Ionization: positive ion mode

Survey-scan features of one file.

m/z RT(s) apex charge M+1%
527.888 43 9.3e1 - -
412.926 43 8.8e1 - -
231.926 43 7.8e1 - -
444.837 43 7.5e1 - -
610.882 43 6.5e1 - -
496.906 43 6.0e1 - -
100.024 43 5.9e1 - -
611.885 43 5.3e1 - -
265.937 43 5.3e1 - -
215.911 43 5.1e1 - -
268.949 44 1.5e2 - -
114.989 44 1.4e2 - -
201.976 44 1.0e2 - -
214.916 44 8.1e1 - -
112.970 44 6.7e1 - -
263.940 44 5.6e1 - -
140.962 44 2.2e2 - -
320.865 46 8.9e2 - -
542.730 47 7.6e2 - -
458.768 47 5.4e2 - -
544.729 47 3.8e2 - -
274.875 47 2.5e2 - -
442.795 47 1.9e2 - -
546.730 47 1.1e2 - -
358.839 47 8.3e1 - -
292.847 47 8.9e2 - -
382.767 47 1.8e2 - -
802.567 47 1.6e2 - -
700.635 47 1.4e2 - -
1052.456 47 1.3e2 - -
294.845 47 1.2e2 - -
190.915 47 8.4e1 - -
290.846 48 2.6e3 - -
206.882 48 1.6e3 - -
122.923 48 9.2e2 - -
208.885 48 4.7e2 - -
380.768 48 3.8e2 - -
632.650 48 3.4e2 - -
806.547 48 1.7e2 - -
638.621 48 1.4e2 - -
207.891 48 7.3e1 - -
1112.408 48 5.4e1 - -
204.872 49 2.2e2 - -
185.033 50 3.5e2 - -
171.018 50 2.8e2 - -
296.068 50 1.1e2 - -
174.895 50 2.0e2 - -
105.112 50 1.0e2 - -
134.049 50 7.7e1 - -
310.825 51 1.5e2 - -
305.138 51 1.4e2 - -
148.058 51 5.7e2 - -
130.048 51 4.0e2 1 10
102.056 51 1.1e2 - -
120.066 51 5.1e1 - -
104.070 52 2.1e2 - -
215.020 52 2.1e2 - -
147.076 52 3.0e2 - -
219.028 53 1.8e2 - -
455.115 53 1.3e3 - -
457.118 53 1.7e2 - -
564.218 53 1.0e2 - -
249.035 53 6.2e1 - -
293.061 55 1.1e3 - -
138.054 55 2.7e2 - -
295.064 55 1.4e2 - -
116.068 55 4.3e2 - -
148.061 55 2.5e2 1 7
490.179 56 3.1e2 1 17
505.168 56 1.4e2 - -
503.204 56 1.2e2 1 23
476.167 56 9.6e1 - -
163.064 56 8.8e1 - -
161.093 56 8.5e1 - -
652.234 56 5.6e1 - -
348.067 56 1.1e3 - -
543.130 56 9.4e2 1 24
276.121 56 4.4e2 - -
127.039 56 2.3e2 - -
343.125 56 2.2e2 - -
277.107 56 1.9e2 - -
145.051 56 1.6e2 - -
123.055 56 1.3e2 - -
261.039 56 1.0e2 - -
523.187 56 1.0e2 - -
707.211 56 9.9e1 - -
289.092 56 9.3e1 - -
441.102 56 7.9e1 - -
432.174 56 6.4e1 - -
383.078 57 7.3e2 1 18
325.114 57 3.6e2 - -
335.067 57 3.5e2 - -
484.117 57 1.6e2 - -
739.150 57 6.5e1 - -
136.062 57 5.0e1 - -
382.079 57 9.1e2 - -
365.106 57 3.4e2 - -
576.094 57 6.6e1 - -
836.133 57 6.4e1 - -
744.087 57 5.7e1 - -
134.044 57 4.8e1 - -
263.016 58 5.1e2 - -
396.039 58 6.2e1 - -
322.085 58 5.3e1 - -
265.023 58 5.1e1 - -
460.201 58 2.1e2 - -
859.122 58 1.1e2 - -
797.132 58 5.4e1 - -
517.010 59 1.5e2 - -
1201.240 59 5.2e1 - -
490.184 61 5.0e1 - -
277.032 67 5.5e1 - -
543.132 68 6.4e1 - -
242.993 70 1.6e2 - -
169.015 71 7.4e1 - -
277.105 76 5.9e1 - -
152.057 77 5.2e1 - -
118.086 78 1.9e2 1 10
484.115 79 2.4e2 - -
349.073 79 2.2e2 - -
217.127 79 7.8e1 - -
136.062 79 5.5e1 - -
185.010 80 9.2e1 - -
150.059 85 1.7e2 - -
133.033 85 1.0e2 - -
169.013 89 1.4e2 - -
242.992 89 1.6e2 1 12
405.984 89 6.3e1 - -
449.974 90 7.3e1 - -
143.035 90 5.5e1 - -
450.979 90 4.9e1 - -
139.004 91 1.4e2 - -
437.975 92 2.2e2 - -
393.989 92 1.9e2 1 16
129.019 92 1.6e2 - -
438.982 92 1.6e2 - -
393.982 93 2.3e2 - -
440.985 93 6.4e1 - -
111.009 93 6.2e1 - -
230.992 93 5.3e1 - -
307.081 95 4.9e1 - -
337.092 100 9.2e1 2 29
141.959 101 5.4e1 - -
158.961 102 4.8e1 - -
166.063 103 6.0e1 - -
166.059 106 8.3e1 - -
165.051 107 5.3e2 - -
123.042 107 5.2e2 1 11
696.077 107 6.2e1 - -
322.085 108 4.7e2 2 33
643.172 108 4.1e2 - -
514.127 108 1.1e2 - -
130.051 108 7.0e1 - -
696.089 108 4.8e1 - -
330.062 108 1.1e2 - -
332.137 109 2.8e2 - -
113.037 110 8.0e1 - -
113.035 110 7.9e1 - -
229.158 111 5.7e1 - -
182.077 112 6.9e2 - -
613.158 112 6.3e2 1 21
165.053 112 4.4e2 - -
136.076 112 2.4e2 1 10
307.584 112 1.7e2 - -
183.087 112 1.1e2 - -
355.078 112 9.1e1 - -
147.045 112 8.1e1 - -
666.070 112 7.4e1 - -
119.050 112 5.2e1 - -
307.079 113 5.7e2 1 24
346.056 113 1.8e2 - -
101.024 113 1.6e2 - -
484.119 113 1.5e2 1 30
183.084 113 1.2e2 - -
289.978 113 1.0e2 - -
289.971 113 8.7e1 - -
269.164 113 6.9e1 - -
275.016 114 6.0e1 - -
241.158 114 4.9e1 - -
170.046 115 8.4e1 - -
205.033 115 6.2e1 - -
348.072 117 3.5e2 - -
269.109 119 4.4e2 - -
141.960 120 5.8e1 - -
152.057 122 1.1e2 - -
132.097 123 6.1e2 - -
133.106 123 9.7e1 - -
346.115 126 1.4e2 - -
229.156 129 1.3e2 - -
128.953 132 4.9e1 - -
160.075 135 5.1e1 - -
203.142 136 6.9e1 - -
296.125 136 5.1e1 - -
538.134 138 4.9e1 - -
158.963 148 1.0e2 - -
349.993 151 2.0e2 - -
247.966 151 6.3e1 - -
167.091 153 2.6e2 - -
121.085 153 1.5e2 - -
131.050 153 8.0e1 - -
